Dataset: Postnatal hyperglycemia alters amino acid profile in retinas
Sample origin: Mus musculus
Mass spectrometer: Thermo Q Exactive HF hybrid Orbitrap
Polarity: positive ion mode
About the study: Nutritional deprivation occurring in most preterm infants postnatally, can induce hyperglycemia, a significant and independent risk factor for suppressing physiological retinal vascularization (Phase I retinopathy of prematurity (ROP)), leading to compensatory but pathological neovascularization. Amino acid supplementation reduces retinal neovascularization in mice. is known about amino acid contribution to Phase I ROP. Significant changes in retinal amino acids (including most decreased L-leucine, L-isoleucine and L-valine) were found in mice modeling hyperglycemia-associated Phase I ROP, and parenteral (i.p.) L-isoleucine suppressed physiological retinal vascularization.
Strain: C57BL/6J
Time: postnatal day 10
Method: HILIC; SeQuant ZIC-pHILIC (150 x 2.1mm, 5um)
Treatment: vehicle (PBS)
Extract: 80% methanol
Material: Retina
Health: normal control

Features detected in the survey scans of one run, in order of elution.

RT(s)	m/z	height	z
194	283.1748	1.8e5	-
194	188.0739	7.1e4	-
194	384.2741	5.9e4	-
194	212.1390	5.9e4	-
194	274.1103	5.3e4	-
196	179.1276	2.0e5	-
196	215.1752	1.5e5	-
196	230.1496	1.5e5	-
196	107.0496	1.3e5	-
196	209.1381	1.2e5	-
196	216.0688	1.2e5	-
196	197.1171	1.1e5	-
196	196.1542	1.1e5	-
196	225.9988	9.9e4	-
196	177.1120	9.7e4	-
196	276.1224	9.0e4	-
196	141.0910	8.7e4	-
196	282.1907	7.4e4	-
196	215.1277	6.1e4	-
196	199.1076	6.0e4	-
196	183.1126	6.0e4	-
196	401.2381	5.8e4	-
196	272.1601	5.6e4	-
196	143.1068	5.5e4	-
196	233.1380	5.2e4	-
196	314.2321	4.8e4	-
196	198.1122	4.7e4	-
196	212.0197	4.6e4	-
196	213.1483	4.5e4	-
196	178.1072	4.4e4	-
196	230.1321	4.3e4	-
196	264.0223	4.2e4	-
196	332.1525	3.9e4	-
196	213.1231	3.7e4	-
196	168.1018	3.2e4	-
197	180.0809	4.0e5	1
197	206.0844	3.5e5	-
197	251.1387	3.0e5	-
197	208.0966	2.6e5	-
197	212.0594	2.5e5	-
197	159.0474	2.4e5	-
197	222.1122	2.2e5	-
197	229.1545	2.2e5	-
197	278.1054	2.1e5	-
197	196.0967	2.0e5	-
197	275.1420	1.9e5	-
197	360.2740	1.7e5	-
197	280.1211	1.7e5	-
197	169.0859	1.5e5	-
197	111.0808	1.4e5	-
197	171.1017	1.4e5	-
197	233.0952	1.4e5	-
197	326.9798	1.4e5	-
197	166.0862	1.3e5	-
197	358.2584	1.3e5	-
197	282.1367	1.3e5	-
197	216.1592	1.3e5	-
197	288.0130	1.3e5	-
197	218.1384	1.2e5	-
197	244.1652	1.2e5	-
197	201.1120	1.1e5	-
197	170.1175	1.1e5	-
197	357.2117	1.1e5	-
197	204.0687	1.1e5	-
197	109.1016	1.1e5	-
197	153.0909	1.0e5	-
197	288.2165	1.0e5	-
197	184.0603	1.0e5	-
197	130.0687	9.8e4	-
197	158.1175	9.4e4	-
197	231.1701	8.8e4	-
197	170.0811	8.4e4	-
197	212.0532	8.2e4	-
197	220.0637	8.1e4	-
197	198.1487	8.1e4	-
197	387.7191	7.6e4	2
197	166.0974	7.5e4	-
197	328.9751	7.3e4	-
197	342.2635	6.7e4	-
197	87.0270	6.5e4	-
197	173.1285	6.5e4	-
197	213.1118	6.4e4	-
197	251.1485	6.2e4	-
197	200.0737	6.1e4	-
197	102.0919	6.1e4	-
197	186.1123	6.1e4	-
197	290.1593	6.1e4	-
197	285.1690	5.9e4	-
197	165.0909	5.8e4	-
197	220.0966	5.7e4	-
197	348.1340	5.3e4	-
197	216.1229	5.2e4	-
197	199.0963	5.1e4	-
197	184.0967	5.0e4	-
197	473.2395	4.7e4	-
197	195.1126	4.5e4	-
197	290.0084	4.5e4	-
197	188.1390	4.3e4	-
197	154.0862	4.2e4	-
197	200.1279	4.2e4	-
197	232.1000	4.2e4	-
197	228.1592	4.1e4	-
197	109.0652	4.0e4	-
197	236.1490	4.0e4	-
197	220.1000	3.8e4	-
197	246.1333	3.7e4	-
197	195.1016	3.7e4	-
197	214.1436	3.5e4	-
197	234.1334	3.5e4	-
197	246.0792	3.4e4	-
197	143.0817	3.4e4	-
197	160.1332	3.4e4	-
197	444.2489	3.2e4	-
197	107.0860	3.2e4	-
198	332.2428	3.0e5	-
198	204.1229	2.3e5	-
198	307.1148	1.9e5	-
198	173.0743	1.8e5	-
198	285.1331	1.4e5	-
198	120.0811	9.4e4	-
198	262.1104	9.2e4	-
198	261.1206	7.2e4	-
198	119.0641	5.1e4	-
198	313.1852	5.1e4	-
198	165.0757	4.2e4	-
198	286.2011	3.5e4	-
198	364.1962	3.5e4	-
198	214.1547	3.5e4	-
198	112.0761	3.4e4	-
198	150.0549	3.2e4	-
200	330.2271	1.3e5	-
205	215.9781	3.3e4	-
206	212.1491	1.7e5	-
206	250.0506	1.1e5	-
206	152.1280	8.9e4	-
206	296.1350	7.2e4	-
206	279.1370	7.0e4	-
206	135.1016	6.8e4	-
206	224.0406	6.3e4	-
206	212.0391	4.1e4	-
206	186.0581	3.8e4	-
207	138.0913	4.2e5	1
207	174.1488	1.1e5	-
207	215.0700	7.5e4	-
207	132.1020	6.9e4	-
207	149.0742	4.2e4	-
207	165.0480	3.8e4	-
209	184.1443	9.5e4	-
210	174.1124	2.6e5	1
210	156.1019	1.8e5	1
210	157.1699	1.2e5	-
210	142.0864	8.7e4	-
213	190.0530	2.2e5	1
213	103.0870	1.2e5	1
213	195.0584	5.0e4	-
214	168.9459	1.2e5	-
214	219.0795	1.1e5	-
214	152.0164	1.0e5	-
214	116.0532	1.0e5	-
214	162.0217	6.1e4	-
214	267.1447	4.3e4	-
214	129.0660	4.2e4	-
214	152.0705	3.4e4	-
214	212.0401	3.3e4	-
215	162.0204	6.2e4	-
216	222.0523	1.8e5	1
218	166.0654	2.3e5	-
218	125.0711	1.5e5	-
218	218.0955	9.4e4	-
218	129.1024	4.6e4	-
218	154.0974	4.1e4	-
218	331.9561	4.1e4	-
218	224.1489	4.0e4	-
218	212.0325	3.7e4	-
218	163.0576	3.2e4	-
220	145.0317	1.2e5	-
220	221.1695	4.7e4	-
222	236.0914	1.8e5	-
222	159.0586	4.7e4	-
223	146.0811	2.0e5	-
223	176.0851	1.3e5	-
224	222.0791	5.6e4	-
224	330.9482	4.2e4	-
230	98.0718	2.9e5	-
230	120.0559	1.5e5	-
230	140.0819	7.4e4	-
230	110.0605	4.5e4	-
230	170.0923	4.5e4	-
230	168.0688	4.5e4	-
230	162.9843	3.3e4	-
234	100.0762	2.6e5	1
234	168.1229	2.6e5	1
234	144.9275	5.0e4	-
235	151.0324	1.6e5	1
238	174.0218	1.3e5	-
238	175.1076	5.6e4	-
239	162.0963	3.7e4	-
242	133.0972	6.8e4	-
244	86.0607	1.6e5	-
244	298.0025	4.1e4	-
245	136.0618	3.9e5	-
245	144.1019	7.4e4	-
245	298.1907	4.7e4	-
245	132.9647	3.4e4	-
246	73.0767	3.0e5	-
246	112.0873	2.4e5	-
246	101.0714	1.8e5	-
246	140.0818	1.7e5	-
246	285.1594	1.7e5	-
246	110.0717	1.3e5	-
246	84.0563	1.2e5	-
246	97.0766	1.2e5	-
246	225.1958	1.2e5	-
246	142.0974	1.1e5	-
246	128.0820	9.3e4	-
246	168.0687	8.5e4	-
246	122.0715	7.1e4	-
246	103.0870	6.4e4	-
246	136.0869	6.0e4	-
246	87.0559	5.7e4	-
246	180.0443	5.5e4	-
246	126.0663	5.5e4	-
246	117.0661	5.1e4	-
246	127.0867	5.0e4	-
246	154.0973	4.4e4	-
246	152.0818	4.2e4	-
246	85.0767	4.1e4	-
246	165.1134	3.5e4	-
246	149.0821	3.4e4	-
246	138.0662	3.2e4	-
248	225.9477	1.2e5	-
248	299.0941	6.8e4	-
248	509.1847	3.6e4	-
249	233.9144	1.4e5	-
249	235.9126	1.3e5	-
249	144.0655	1.1e5	-
249	282.1097	5.4e4	-
249	402.0702	4.1e4	-
249	131.0550	3.9e4	-
249	103.9557	3.6e4	-
251	172.1078	1.8e5	-
251	131.1082	6.4e4	-
251	134.0811	4.4e4	-
252	302.9169	1.5e5	-
252	298.1877	3.7e4	-
253	80.0501	2.0e5	-
253	237.0722	7.3e4	-
253	277.1178	4.1e4	-
254	123.0045	9.5e4	-
254	79.0418	7.1e4	-
254	114.0553	6.9e4	-
254	256.0632	4.8e4	-
254	193.0720	3.7e4	-
256	194.0809	1.9e5	1
256	123.1043	1.8e5	-
256	225.9476	1.4e5	-
256	211.1185	7.5e4	-
256	234.9175	6.3e4	-
256	81.0176	3.8e4	-
256	70.0658	3.7e4	-
256	222.7820	3.6e4	-
256	144.9502	3.2e4	-
259	260.1852	9.7e4	-
259	160.1160	8.4e4	-
259	90.0748	7.1e4	-
259	356.2905	3.8e4	-
260	154.0860	1.6e5	-
260	72.0450	9.6e4	-
260	346.9256	6.6e4	-
260	628.3197	4.3e4	-
260	180.1017	4.2e4	-
261	123.4334	1.1e5	-
261	113.0713	6.7e4	-
261	226.0032	5.9e4	-
261	227.1751	5.5e4	-
261	160.1077	3.6e4	-
263	118.0866	1.2e5	-
263	353.4263	4.9e4	-
263	226.1921	4.3e4	-
264	904.7802	6.0e4	-
264	279.2513	5.5e4	-
264	461.6248	5.3e4	-
264	243.0549	4.6e4	-
264	405.1993	4.3e4	-
264	492.2277	3.5e4	-
264	78.0340	3.3e4	-
264	143.0814	3.2e4	-
265	96.0449	4.0e5	-
265	174.1122	1.5e5	-
265	222.7834	1.1e5	-
265	105.0449	7.9e4	-
265	106.9719	5.5e4	-
265	461.6193	5.3e4	-
265	157.0780	4.4e4	-
265	119.9728	4.0e4	-
265	279.0929	3.8e4	-
267	79.0419	2.1e5	-
267	304.2113	1.8e5	-
267	122.6786	1.4e5	3
267	287.0610	1.1e5	-
267	202.1183	4.4e4	-
267	186.9356	4.3e4	-
267	88.3562	4.2e4	-
267	100.5295	3.7e4	-
268	344.9276	1.2e5	-
268	167.0925	7.1e4	-
268	218.1535	4.7e4	-
268	226.1942	4.7e4	-
268	115.4041	4.2e4	-
268	353.4306	3.9e4	-
269	628.3143	4.5e4	-
269	174.1276	4.0e4	-
271	122.6811	1.3e5	-
271	105.0427	1.1e5	-
271	123.4310	1.0e5	-
271	265.0790	1.0e5	-
271	304.9151	9.3e4	-
271	97.0400	7.9e4	-
271	243.0972	5.5e4	-
271	476.1672	4.5e4	-
271	131.0897	4.4e4	-
271	106.0290	3.5e4	-
271	305.2147	3.2e4	-
272	154.0496	2.0e5	-
272	150.0581	9.7e4	-
272	157.0792	3.7e4	-
272	90.0555	3.2e4	-
273	127.0502	2.1e5	-
273	136.0391	1.7e5	-
273	149.0417	6.1e4	-
273	386.9380	4.7e4	-
273	148.0601	4.1e4	-
273	75.1004	3.8e4	-
274	102.0554	7.3e4	-
274	222.7847	7.0e4	-
274	267.9582	4.2e4	-
276	97.0401	6.4e4	-
276	109.0764	4.9e4	-
277	177.0656	1.4e5	-
277	126.0662	3.2e4	-
278	123.1053	1.1e5	-
278	255.0252	5.5e4	-
278	112.0761	4.1e4	-
278	114.0552	3.3e4	-
280	172.0965	1.7e5	1
280	148.0097	1.3e5	-
280	143.1543	4.3e4	-
280	230.1496	3.6e4	-
281	282.1193	2.2e5	1
281	157.1333	5.1e4	-
281	248.1736	3.5e4	-
282	69.0454	1.5e5	-
282	120.0659	1.0e5	-
282	265.9599	9.1e4	-
282	188.1278	6.3e4	-
282	213.9882	5.3e4	-
282	236.0947	3.6e4	-
283	148.0103	1.3e5	-
283	148.0755	1.3e5	-
283	153.0322	6.0e4	-
283	150.0469	4.5e4	-
283	246.2409	4.2e4	-
285	123.0313	1.5e5	-
286	153.0996	6.1e4	-
287	131.0162	2.2e5	-
287	206.0480	1.8e5	1
287	161.0919	9.3e4	-
287	149.0421	7.7e4	-
287	283.0743	3.2e4	-
289	85.0113	2.2e5	-
289	180.0443	7.1e4	-
289	159.0139	5.6e4	-
290	102.0377	2.4e5	-
290	100.0221	5.4e4	-
290	115.0505	4.4e4	-
291	148.0107	1.2e5	-
291	170.1174	7.6e4	-
291	251.0904	3.2e4	-
293	302.1958	1.8e5	-
293	256.0585	6.3e4	-
293	187.0962	4.1e4	-
293	169.0970	3.5e4	-
294	148.0755	1.0e5	-
294	148.0966	7.3e4	-
295	179.1035	5.0e4	-
298	124.0871	2.9e5	-
298	112.0873	2.1e5	-
298	110.0717	1.3e5	-
298	140.0818	1.2e5	-
298	123.0305	8.6e4	-
298	122.0716	8.1e4	-
298	170.0923	7.8e4	-
298	168.0687	7.0e4	-
298	84.0563	6.0e4	-
298	84.0450	5.5e4	-
298	246.0981	4.9e4	-
298	136.0869	4.8e4	-
298	285.1594	4.6e4	-
298	102.0918	4.5e4	-
298	162.0581	4.3e4	-
